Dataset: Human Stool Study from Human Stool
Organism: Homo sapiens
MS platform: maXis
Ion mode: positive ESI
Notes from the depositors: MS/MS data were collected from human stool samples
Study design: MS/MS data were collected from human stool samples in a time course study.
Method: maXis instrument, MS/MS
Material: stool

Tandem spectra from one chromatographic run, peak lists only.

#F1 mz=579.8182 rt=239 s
Peak: 110.072, Intensity: 582 | Peak: 120.083, Intensity: 354 | Peak: 155.119, Intensity: 317 | Peak: 166.054, Intensity: 417 | Peak: 171.112, Intensity: 399 | Peak: 175.072, Intensity: 292 | Peak: 193.101, Intensity: 290 | Peak: 199.184, Intensity: 362 | Peak: 215.140, Intensity: 384 | Peak: 230.119, Intensity: 307 |
Peak: 231.159, Intensity: 302 | Peak: 266.131, Intensity: 332 | Peak: 287.132, Intensity: 399 | Peak: 306.140, Intensity: 292 | Peak: 320.173, Intensity: 367 | Peak: 348.166, Intensity: 999 | Peak: 350.169, Intensity: 350 | Peak: 354.135, Intensity: 285 | Peak: 356.145, Intensity: 302 | Peak: 372.084, Intensity: 305 |
Peak: 374.113, Intensity: 305 | Peak: 421.226, Intensity: 337 | Peak: 425.164, Intensity: 305 | Peak: 461.256, Intensity: 320 | Peak: 562.154, Intensity: 290 | Peak: 577.200, Intensity: 362 | Peak: 578.225, Intensity: 424 | Peak: 578.303, Intensity: 337

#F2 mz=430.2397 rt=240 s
Peak: 227.120, Intensity: 25 | Peak: 255.116, Intensity: 254 | Peak: 256.119, Intensity: 46 | Peak: 273.128, Intensity: 999 | Peak: 274.130, Intensity: 165

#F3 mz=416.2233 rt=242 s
Peak: 126.093, Intensity: 26 | Peak: 213.104, Intensity: 20 | Peak: 227.119, Intensity: 27 | Peak: 255.116, Intensity: 243 | Peak: 256.116, Intensity: 48 | Peak: 273.127, Intensity: 999 | Peak: 274.128, Intensity: 146 | Peak: 416.222, Intensity: 22

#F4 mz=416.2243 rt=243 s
Peak: 126.093, Intensity: 23 | Peak: 227.119, Intensity: 21 | Peak: 255.116, Intensity: 220 | Peak: 256.117, Intensity: 46 | Peak: 273.127, Intensity: 999 | Peak: 274.128, Intensity: 150 | Peak: 416.224, Intensity: 33

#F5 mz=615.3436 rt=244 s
Peak: 157.099, Intensity: 54 | Peak: 157.132, Intensity: 21 | Peak: 167.083, Intensity: 66 | Peak: 180.105, Intensity: 21 | Peak: 185.095, Intensity: 81 | Peak: 201.125, Intensity: 82 | Peak: 203.141, Intensity: 32 | Peak: 229.120, Intensity: 25 | Peak: 280.168, Intensity: 75 | Peak: 369.219, Intensity: 25 |
Peak: 387.230, Intensity: 103 | Peak: 388.228, Intensity: 36 | Peak: 395.194, Intensity: 34 | Peak: 613.349, Intensity: 999

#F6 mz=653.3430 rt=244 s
Peak: 126.094, Intensity: 27 | Peak: 137.076, Intensity: 22 | Peak: 181.054, Intensity: 21 | Peak: 187.077, Intensity: 28 | Peak: 191.060, Intensity: 20 | Peak: 256.106, Intensity: 22 | Peak: 273.127, Intensity: 999 | Peak: 274.130, Intensity: 149 | Peak: 275.132, Intensity: 29 | Peak: 314.117, Intensity: 23 |
Peak: 331.130, Intensity: 25 | Peak: 428.142, Intensity: 21 | Peak: 430.240, Intensity: 374 | Peak: 431.242, Intensity: 113 | Peak: 432.245, Intensity: 23 | Peak: 653.343, Intensity: 306

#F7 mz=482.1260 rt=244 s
Peak: 120.045, Intensity: 41 | Peak: 120.082, Intensity: 41 | Peak: 129.106, Intensity: 34 | Peak: 136.040, Intensity: 68 | Peak: 148.041, Intensity: 528 | Peak: 149.045, Intensity: 50 | Peak: 160.040, Intensity: 30 | Peak: 164.035, Intensity: 32 | Peak: 166.052, Intensity: 999 | Peak: 167.055, Intensity: 49 |
Peak: 171.114, Intensity: 29 | Peak: 173.129, Intensity: 39 | Peak: 187.105, Intensity: 32 | Peak: 187.142, Intensity: 36 | Peak: 204.102, Intensity: 31 | Peak: 224.090, Intensity: 29 | Peak: 281.057, Intensity: 40 | Peak: 299.066, Intensity: 42 | Peak: 313.079, Intensity: 36 | Peak: 317.077, Intensity: 53 |
Peak: 331.090, Intensity: 38 | Peak: 448.122, Intensity: 113 | Peak: 449.122, Intensity: 29 | Peak: 464.120, Intensity: 29 | Peak: 465.137, Intensity: 34 | Peak: 466.131, Intensity: 134 | Peak: 467.141, Intensity: 35 | Peak: 482.124, Intensity: 60

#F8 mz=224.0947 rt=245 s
Peak: 108.046, Intensity: 659 | Peak: 109.032, Intensity: 21 | Peak: 109.049, Intensity: 47 | Peak: 110.060, Intensity: 104 | Peak: 132.045, Intensity: 23 | Peak: 136.041, Intensity: 999 | Peak: 137.044, Intensity: 170 | Peak: 150.093, Intensity: 41 | Peak: 154.053, Intensity: 35 | Peak: 178.090, Intensity: 78 |
Peak: 180.109, Intensity: 29 | Peak: 206.083, Intensity: 519 | Peak: 207.087, Intensity: 136 | Peak: 224.094, Intensity: 64

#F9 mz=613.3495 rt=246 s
Peak: 120.082, Intensity: 48 | Peak: 129.104, Intensity: 51 | Peak: 131.120, Intensity: 49 | Peak: 147.111, Intensity: 48 | Peak: 157.099, Intensity: 75 | Peak: 157.137, Intensity: 85 | Peak: 166.051, Intensity: 49 | Peak: 167.082, Intensity: 112 | Peak: 180.104, Intensity: 100 | Peak: 181.092, Intensity: 48 |
Peak: 185.095, Intensity: 50 | Peak: 201.126, Intensity: 105 | Peak: 207.071, Intensity: 51 | Peak: 224.096, Intensity: 83 | Peak: 244.095, Intensity: 50 | Peak: 280.163, Intensity: 59 | Peak: 292.102, Intensity: 50 | Peak: 298.184, Intensity: 48 | Peak: 313.125, Intensity: 83 | Peak: 331.136, Intensity: 209 |
Peak: 332.142, Intensity: 73 | Peak: 387.226, Intensity: 109 | Peak: 388.237, Intensity: 61 | Peak: 395.206, Intensity: 52 | Peak: 450.142, Intensity: 75 | Peak: 468.148, Intensity: 87 | Peak: 469.151, Intensity: 65 | Peak: 613.350, Intensity: 999

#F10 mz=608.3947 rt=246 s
Peak: 129.106, Intensity: 259 | Peak: 133.087, Intensity: 238 | Peak: 149.058, Intensity: 230 | Peak: 166.050, Intensity: 197 | Peak: 180.103, Intensity: 284 | Peak: 182.088, Intensity: 190 | Peak: 186.093, Intensity: 199 | Peak: 215.144, Intensity: 244 | Peak: 224.093, Intensity: 321 | Peak: 229.119, Intensity: 223 |
Peak: 235.109, Intensity: 205 | Peak: 267.131, Intensity: 213 | Peak: 300.125, Intensity: 215 | Peak: 301.073, Intensity: 228 | Peak: 313.121, Intensity: 210 | Peak: 315.172, Intensity: 271 | Peak: 331.132, Intensity: 702 | Peak: 333.138, Intensity: 213 | Peak: 410.171, Intensity: 194 | Peak: 420.126, Intensity: 226 |
Peak: 448.199, Intensity: 243 | Peak: 450.135, Intensity: 336 | Peak: 468.146, Intensity: 999 | Peak: 481.154, Intensity: 199 | Peak: 575.202, Intensity: 199 | Peak: 590.156, Intensity: 248 | Peak: 593.169, Intensity: 226 | Peak: 606.265, Intensity: 369

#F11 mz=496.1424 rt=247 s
Peak: 110.071, Intensity: 62 | Peak: 120.081, Intensity: 59 | Peak: 134.065, Intensity: 63 | Peak: 136.040, Intensity: 50 | Peak: 162.057, Intensity: 603 | Peak: 163.061, Intensity: 63 | Peak: 180.068, Intensity: 999 | Peak: 181.071, Intensity: 125 | Peak: 224.097, Intensity: 80 | Peak: 255.117, Intensity: 52 |
Peak: 256.125, Intensity: 66 | Peak: 267.112, Intensity: 61 | Peak: 281.059, Intensity: 185 | Peak: 282.063, Intensity: 66 | Peak: 283.063, Intensity: 106 | Peak: 284.120, Intensity: 78 | Peak: 285.123, Intensity: 55 | Peak: 299.070, Intensity: 478 | Peak: 300.075, Intensity: 93 | Peak: 311.109, Intensity: 230 |
Peak: 312.116, Intensity: 100 | Peak: 313.121, Intensity: 57 | Peak: 317.081, Intensity: 402 | Peak: 318.088, Intensity: 65 | Peak: 329.120, Intensity: 327 | Peak: 330.126, Intensity: 326 | Peak: 331.128, Intensity: 86 | Peak: 458.109, Intensity: 45

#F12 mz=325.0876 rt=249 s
Peak: 120.082, Intensity: 56 | Peak: 130.068, Intensity: 69 | Peak: 136.077, Intensity: 43 | Peak: 144.107, Intensity: 36 | Peak: 146.066, Intensity: 34 | Peak: 164.071, Intensity: 73 | Peak: 182.081, Intensity: 46 | Peak: 190.057, Intensity: 36 | Peak: 197.027, Intensity: 34 | Peak: 205.076, Intensity: 38 |
Peak: 221.076, Intensity: 44 | Peak: 222.080, Intensity: 258 | Peak: 223.087, Intensity: 106 | Peak: 224.077, Intensity: 43 | Peak: 233.074, Intensity: 89 | Peak: 242.083, Intensity: 35 | Peak: 245.150, Intensity: 40 | Peak: 248.064, Intensity: 62 | Peak: 250.078, Intensity: 80 | Peak: 251.082, Intensity: 135 |
Peak: 252.073, Intensity: 36 | Peak: 261.075, Intensity: 41 | Peak: 279.080, Intensity: 999 | Peak: 279.147, Intensity: 41 | Peak: 280.084, Intensity: 185 | Peak: 297.092, Intensity: 93 | Peak: 307.076, Intensity: 73 | Peak: 325.091, Intensity: 70

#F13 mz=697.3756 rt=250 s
Peak: 110.071, Intensity: 12 | Peak: 136.082, Intensity: 13 | Peak: 159.064, Intensity: 12 | Peak: 162.062, Intensity: 15 | Peak: 164.075, Intensity: 11 | Peak: 180.105, Intensity: 12 | Peak: 201.124, Intensity: 13 | Peak: 218.086, Intensity: 12 | Peak: 251.093, Intensity: 10 | Peak: 269.082, Intensity: 10 |
Peak: 272.117, Intensity: 14 | Peak: 288.137, Intensity: 10 | Peak: 319.111, Intensity: 11 | Peak: 331.130, Intensity: 13 | Peak: 339.135, Intensity: 10 | Peak: 343.100, Intensity: 11 | Peak: 387.228, Intensity: 11 | Peak: 394.182, Intensity: 11 | Peak: 432.262, Intensity: 15 | Peak: 438.110, Intensity: 10 |
Peak: 443.145, Intensity: 11 | Peak: 469.249, Intensity: 10 | Peak: 486.233, Intensity: 11 | Peak: 556.239, Intensity: 11 | Peak: 680.109, Intensity: 10 | Peak: 682.206, Intensity: 10 | Peak: 695.282, Intensity: 10 | Peak: 697.377, Intensity: 999

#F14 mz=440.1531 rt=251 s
Peak: 110.073, Intensity: 104 | Peak: 120.085, Intensity: 151 | Peak: 136.039, Intensity: 105 | Peak: 138.092, Intensity: 95 | Peak: 162.058, Intensity: 129 | Peak: 180.101, Intensity: 147 | Peak: 188.072, Intensity: 88 | Peak: 229.157, Intensity: 86 | Peak: 246.118, Intensity: 90 | Peak: 259.119, Intensity: 100 |
Peak: 279.047, Intensity: 158 | Peak: 297.056, Intensity: 210 | Peak: 359.106, Intensity: 538 | Peak: 360.107, Intensity: 158 | Peak: 377.117, Intensity: 113 | Peak: 387.103, Intensity: 713 | Peak: 388.111, Intensity: 183 | Peak: 389.110, Intensity: 88 | Peak: 403.102, Intensity: 112 | Peak: 404.123, Intensity: 173 |
Peak: 405.116, Intensity: 999 | Peak: 406.118, Intensity: 178 | Peak: 407.135, Intensity: 90 | Peak: 421.117, Intensity: 97 | Peak: 422.136, Intensity: 671 | Peak: 423.135, Intensity: 210 | Peak: 438.227, Intensity: 89 | Peak: 440.155, Intensity: 205

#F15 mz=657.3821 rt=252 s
Peak: 120.088, Intensity: 13 | Peak: 131.089, Intensity: 16 | Peak: 133.093, Intensity: 15 | Peak: 138.098, Intensity: 12 | Peak: 157.065, Intensity: 17 | Peak: 159.093, Intensity: 16 | Peak: 180.070, Intensity: 11 | Peak: 180.104, Intensity: 24 | Peak: 181.054, Intensity: 11 | Peak: 182.082, Intensity: 20 |
Peak: 186.089, Intensity: 11 | Peak: 215.147, Intensity: 14 | Peak: 221.092, Intensity: 12 | Peak: 229.166, Intensity: 11 | Peak: 273.126, Intensity: 12 | Peak: 294.138, Intensity: 13 | Peak: 309.115, Intensity: 13 | Peak: 325.090, Intensity: 14 | Peak: 327.143, Intensity: 14 | Peak: 330.165, Intensity: 12 |
Peak: 343.101, Intensity: 17 | Peak: 481.177, Intensity: 13 | Peak: 643.167, Intensity: 12 | Peak: 654.337, Intensity: 13 | Peak: 654.376, Intensity: 11 | Peak: 655.305, Intensity: 13 | Peak: 655.371, Intensity: 18 | Peak: 657.382, Intensity: 999

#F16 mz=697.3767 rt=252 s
Peak: 102.057, Intensity: 48 | Peak: 120.081, Intensity: 46 | Peak: 130.064, Intensity: 52 | Peak: 136.080, Intensity: 52 | Peak: 156.082, Intensity: 57 | Peak: 159.091, Intensity: 46 | Peak: 163.055, Intensity: 62 | Peak: 165.056, Intensity: 84 | Peak: 169.071, Intensity: 46 | Peak: 182.084, Intensity: 57 |
Peak: 196.095, Intensity: 48 | Peak: 224.112, Intensity: 50 | Peak: 227.106, Intensity: 54 | Peak: 263.104, Intensity: 47 | Peak: 273.123, Intensity: 61 | Peak: 284.171, Intensity: 54 | Peak: 316.152, Intensity: 50 | Peak: 317.122, Intensity: 300 | Peak: 318.119, Intensity: 64 | Peak: 319.099, Intensity: 77 |
Peak: 343.094, Intensity: 46 | Peak: 395.190, Intensity: 51 | Peak: 432.168, Intensity: 48 | Peak: 474.228, Intensity: 121 | Peak: 475.235, Intensity: 56 | Peak: 605.127, Intensity: 47 | Peak: 617.284, Intensity: 56 | Peak: 697.374, Intensity: 999

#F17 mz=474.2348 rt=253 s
Peak: 126.094, Intensity: 31 | Peak: 281.098, Intensity: 85 | Peak: 299.109, Intensity: 869 | Peak: 300.112, Intensity: 187 | Peak: 301.114, Intensity: 22 | Peak: 317.120, Intensity: 999 | Peak: 318.123, Intensity: 199 | Peak: 319.123, Intensity: 20

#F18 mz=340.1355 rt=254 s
Peak: 108.047, Intensity: 86 | Peak: 130.069, Intensity: 43 | Peak: 132.084, Intensity: 28 | Peak: 135.033, Intensity: 44 | Peak: 136.041, Intensity: 195 | Peak: 146.062, Intensity: 37 | Peak: 147.065, Intensity: 23 | Peak: 160.079, Intensity: 588 | Peak: 161.081, Intensity: 69 | Peak: 162.090, Intensity: 34 |
Peak: 172.043, Intensity: 34 | Peak: 172.070, Intensity: 36 | Peak: 173.075, Intensity: 70 | Peak: 175.048, Intensity: 21 | Peak: 175.091, Intensity: 24 | Peak: 187.089, Intensity: 41 | Peak: 198.112, Intensity: 36 | Peak: 251.088, Intensity: 24 | Peak: 262.080, Intensity: 40 | Peak: 278.136, Intensity: 23 |
Peak: 290.075, Intensity: 83 | Peak: 305.099, Intensity: 22 | Peak: 307.080, Intensity: 131 | Peak: 322.125, Intensity: 999 | Peak: 323.128, Intensity: 211 | Peak: 324.126, Intensity: 35 | Peak: 325.086, Intensity: 75 | Peak: 340.137, Intensity: 173

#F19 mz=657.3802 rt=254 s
Peak: 129.106, Intensity: 271 | Peak: 136.079, Intensity: 135 | Peak: 166.054, Intensity: 146 | Peak: 170.094, Intensity: 119 | Peak: 171.119, Intensity: 136 | Peak: 173.134, Intensity: 192 | Peak: 179.025, Intensity: 121 | Peak: 180.105, Intensity: 129 | Peak: 182.089, Intensity: 185 | Peak: 184.080, Intensity: 130 |
Peak: 199.108, Intensity: 117 | Peak: 200.143, Intensity: 145 | Peak: 217.108, Intensity: 119 | Peak: 226.161, Intensity: 115 | Peak: 234.081, Intensity: 133 | Peak: 250.122, Intensity: 124 | Peak: 270.130, Intensity: 115 | Peak: 273.077, Intensity: 121 | Peak: 273.127, Intensity: 136 | Peak: 275.115, Intensity: 122 |
Peak: 313.131, Intensity: 132 | Peak: 330.106, Intensity: 117 | Peak: 332.184, Intensity: 138 | Peak: 367.143, Intensity: 123 | Peak: 488.151, Intensity: 124 | Peak: 502.229, Intensity: 115 | Peak: 655.262, Intensity: 123 | Peak: 657.386, Intensity: 999

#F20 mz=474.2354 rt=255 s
Peak: 126.094, Intensity: 33 | Peak: 281.099, Intensity: 76 | Peak: 299.110, Intensity: 792 | Peak: 300.113, Intensity: 177 | Peak: 317.120, Intensity: 999 | Peak: 318.123, Intensity: 201 | Peak: 319.127, Intensity: 33

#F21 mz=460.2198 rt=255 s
Peak: 126.094, Intensity: 56 | Peak: 281.099, Intensity: 75 | Peak: 299.109, Intensity: 877 | Peak: 300.111, Intensity: 171 | Peak: 301.112, Intensity: 28 | Peak: 317.121, Intensity: 999 | Peak: 318.121, Intensity: 179 | Peak: 319.125, Intensity: 31 | Peak: 460.218, Intensity: 49

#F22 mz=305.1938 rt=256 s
Peak: 110.072, Intensity: 183 | Peak: 130.067, Intensity: 157 | Peak: 134.068, Intensity: 149 | Peak: 135.060, Intensity: 155 | Peak: 138.097, Intensity: 147 | Peak: 162.100, Intensity: 156 | Peak: 163.090, Intensity: 185 | Peak: 164.071, Intensity: 188 | Peak: 166.051, Intensity: 140 | Peak: 166.089, Intensity: 221 |
Peak: 167.099, Intensity: 143 | Peak: 180.106, Intensity: 999 | Peak: 195.087, Intensity: 240 | Peak: 200.078, Intensity: 205 | Peak: 202.056, Intensity: 369 | Peak: 202.087, Intensity: 144 | Peak: 204.090, Intensity: 147 | Peak: 215.056, Intensity: 156 | Peak: 234.122, Intensity: 210 | Peak: 241.102, Intensity: 143 |
Peak: 243.118, Intensity: 338 | Peak: 244.131, Intensity: 195 | Peak: 258.126, Intensity: 143 | Peak: 259.130, Intensity: 170 | Peak: 260.119, Intensity: 153 | Peak: 272.096, Intensity: 201 | Peak: 288.080, Intensity: 152 | Peak: 298.086, Intensity: 178

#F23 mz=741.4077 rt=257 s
Peak: 126.057, Intensity: 12 | Peak: 133.096, Intensity: 12 | Peak: 136.083, Intensity: 16 | Peak: 141.104, Intensity: 14 | Peak: 149.071, Intensity: 13 | Peak: 159.091, Intensity: 12 | Peak: 167.083, Intensity: 12 | Peak: 169.103, Intensity: 11 | Peak: 180.111, Intensity: 20 | Peak: 182.086, Intensity: 18 |
Peak: 198.095, Intensity: 11 | Peak: 201.122, Intensity: 12 | Peak: 213.082, Intensity: 12 | Peak: 216.095, Intensity: 11 | Peak: 227.117, Intensity: 12 | Peak: 229.117, Intensity: 13 | Peak: 273.131, Intensity: 12 | Peak: 297.157, Intensity: 12 | Peak: 305.193, Intensity: 14 | Peak: 317.120, Intensity: 19 |
Peak: 327.219, Intensity: 12 | Peak: 339.156, Intensity: 12 | Peak: 416.241, Intensity: 12 | Peak: 440.148, Intensity: 11 | Peak: 441.171, Intensity: 14 | Peak: 481.191, Intensity: 13 | Peak: 739.271, Intensity: 13 | Peak: 741.408, Intensity: 999

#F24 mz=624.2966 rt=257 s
Peak: 110.075, Intensity: 101 | Peak: 129.102, Intensity: 100 | Peak: 136.082, Intensity: 75 | Peak: 137.064, Intensity: 84 | Peak: 139.042, Intensity: 75 | Peak: 180.105, Intensity: 154 | Peak: 188.077, Intensity: 70 | Peak: 201.130, Intensity: 78 | Peak: 203.123, Intensity: 73 | Peak: 212.075, Intensity: 89 |
Peak: 226.126, Intensity: 74 | Peak: 229.076, Intensity: 88 | Peak: 230.086, Intensity: 172 | Peak: 242.124, Intensity: 71 | Peak: 249.129, Intensity: 86 | Peak: 273.133, Intensity: 74 | Peak: 296.102, Intensity: 71 | Peak: 335.226, Intensity: 83 | Peak: 383.133, Intensity: 80 | Peak: 440.158, Intensity: 78 |
Peak: 478.006, Intensity: 108 | Peak: 540.019, Intensity: 218 | Peak: 558.038, Intensity: 107 | Peak: 559.046, Intensity: 73 | Peak: 606.288, Intensity: 169 | Peak: 622.046, Intensity: 999 | Peak: 622.253, Intensity: 69 | Peak: 624.300, Intensity: 583

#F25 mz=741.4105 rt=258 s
Peak: 110.073, Intensity: 23 | Peak: 116.074, Intensity: 25 | Peak: 130.091, Intensity: 26 | Peak: 153.056, Intensity: 23 | Peak: 167.084, Intensity: 25 | Peak: 180.104, Intensity: 43 | Peak: 181.107, Intensity: 24 | Peak: 188.077, Intensity: 24 | Peak: 213.102, Intensity: 32 | Peak: 224.106, Intensity: 23 |
Peak: 285.154, Intensity: 25 | Peak: 295.101, Intensity: 24 | Peak: 299.113, Intensity: 24 | Peak: 317.120, Intensity: 44 | Peak: 392.092, Intensity: 28 | Peak: 400.221, Intensity: 23 | Peak: 410.103, Intensity: 33 | Peak: 411.107, Intensity: 23 | Peak: 437.150, Intensity: 24 | Peak: 440.161, Intensity: 24 |
Peak: 460.207, Intensity: 24 | Peak: 475.121, Intensity: 23 | Peak: 534.254, Intensity: 22 | Peak: 571.301, Intensity: 24 | Peak: 676.222, Intensity: 23 | Peak: 739.265, Intensity: 23 | Peak: 739.368, Intensity: 34 | Peak: 741.409, Intensity: 999

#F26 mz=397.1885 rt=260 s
Peak: 117.074, Intensity: 49 | Peak: 118.069, Intensity: 123 | Peak: 130.069, Intensity: 32 | Peak: 131.076, Intensity: 31 | Peak: 144.085, Intensity: 53 | Peak: 146.100, Intensity: 48 | Peak: 162.096, Intensity: 28 | Peak: 164.076, Intensity: 149 | Peak: 190.092, Intensity: 647 | Peak: 191.094, Intensity: 87 |
Peak: 235.114, Intensity: 28 | Peak: 351.182, Intensity: 999 | Peak: 352.185, Intensity: 193 | Peak: 353.186, Intensity: 32 | Peak: 397.188, Intensity: 77

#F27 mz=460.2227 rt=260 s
Peak: 126.095, Intensity: 81 | Peak: 136.079, Intensity: 44 | Peak: 163.092, Intensity: 71 | Peak: 166.093, Intensity: 44 | Peak: 180.072, Intensity: 38 | Peak: 181.102, Intensity: 199 | Peak: 182.084, Intensity: 41 | Peak: 199.189, Intensity: 36 | Peak: 228.107, Intensity: 36 | Peak: 233.151, Intensity: 36 |
Peak: 281.099, Intensity: 93 | Peak: 290.147, Intensity: 38 | Peak: 299.112, Intensity: 999 | Peak: 300.113, Intensity: 182 | Peak: 301.113, Intensity: 56 | Peak: 303.139, Intensity: 35 | Peak: 305.120, Intensity: 45 | Peak: 317.122, Intensity: 897 | Peak: 318.124, Intensity: 193 | Peak: 319.128, Intensity: 40 |
Peak: 403.141, Intensity: 56 | Peak: 404.142, Intensity: 42 | Peak: 421.150, Intensity: 51 | Peak: 422.157, Intensity: 89 | Peak: 439.162, Intensity: 47 | Peak: 440.168, Intensity: 39 | Peak: 458.201, Intensity: 61 | Peak: 460.217, Intensity: 68

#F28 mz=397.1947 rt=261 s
Peak: 91.058, Intensity: 33 | Peak: 117.074, Intensity: 90 | Peak: 118.070, Intensity: 281 | Peak: 119.073, Intensity: 24 | Peak: 130.070, Intensity: 57 | Peak: 131.077, Intensity: 77 | Peak: 132.084, Intensity: 24 | Peak: 144.086, Intensity: 102 | Peak: 146.101, Intensity: 76 | Peak: 162.097, Intensity: 51 |
Peak: 164.076, Intensity: 245 | Peak: 165.079, Intensity: 23 | Peak: 190.095, Intensity: 999 | Peak: 191.096, Intensity: 136 | Peak: 235.116, Intensity: 35 | Peak: 247.117, Intensity: 24 | Peak: 351.186, Intensity: 887 | Peak: 352.187, Intensity: 299 | Peak: 353.189, Intensity: 44 | Peak: 397.190, Intensity: 95

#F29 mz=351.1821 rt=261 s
Peak: 118.071, Intensity: 178 | Peak: 120.087, Intensity: 248 | Peak: 121.089, Intensity: 213 | Peak: 122.101, Intensity: 206 | Peak: 124.079, Intensity: 211 | Peak: 130.070, Intensity: 217 | Peak: 131.072, Intensity: 196 | Peak: 134.102, Intensity: 405 | Peak: 144.090, Intensity: 345 | Peak: 166.093, Intensity: 184 |
Peak: 168.077, Intensity: 221 | Peak: 175.129, Intensity: 989 | Peak: 176.141, Intensity: 223 | Peak: 180.107, Intensity: 275 | Peak: 190.092, Intensity: 487 | Peak: 193.136, Intensity: 291 | Peak: 196.105, Intensity: 318 | Peak: 202.084, Intensity: 200 | Peak: 229.127, Intensity: 182 | Peak: 231.086, Intensity: 180 |
Peak: 239.114, Intensity: 192 | Peak: 240.102, Intensity: 208 | Peak: 242.083, Intensity: 221 | Peak: 282.144, Intensity: 206 | Peak: 286.107, Intensity: 180 | Peak: 304.216, Intensity: 254 | Peak: 334.224, Intensity: 999 | Peak: 351.181, Intensity: 239

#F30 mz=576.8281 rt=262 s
Peak: 101.058, Intensity: 300 | Peak: 110.074, Intensity: 297 | Peak: 116.076, Intensity: 289 | Peak: 120.083, Intensity: 394 | Peak: 141.104, Intensity: 405 | Peak: 142.091, Intensity: 292 | Peak: 147.122, Intensity: 300 | Peak: 157.141, Intensity: 448 | Peak: 164.077, Intensity: 305 | Peak: 166.093, Intensity: 375 |
Peak: 169.102, Intensity: 624 | Peak: 180.109, Intensity: 999 | Peak: 197.135, Intensity: 421 | Peak: 201.131, Intensity: 629 | Peak: 209.109, Intensity: 610 | Peak: 213.127, Intensity: 292 | Peak: 266.152, Intensity: 321 | Peak: 284.106, Intensity: 305 | Peak: 286.182, Intensity: 716 | Peak: 298.146, Intensity: 321 |
Peak: 323.186, Intensity: 370 | Peak: 358.179, Intensity: 378 | Peak: 359.110, Intensity: 330 | Peak: 369.143, Intensity: 297 | Peak: 429.191, Intensity: 327 | Peak: 476.159, Intensity: 343 | Peak: 476.400, Intensity: 381 | Peak: 574.277, Intensity: 332
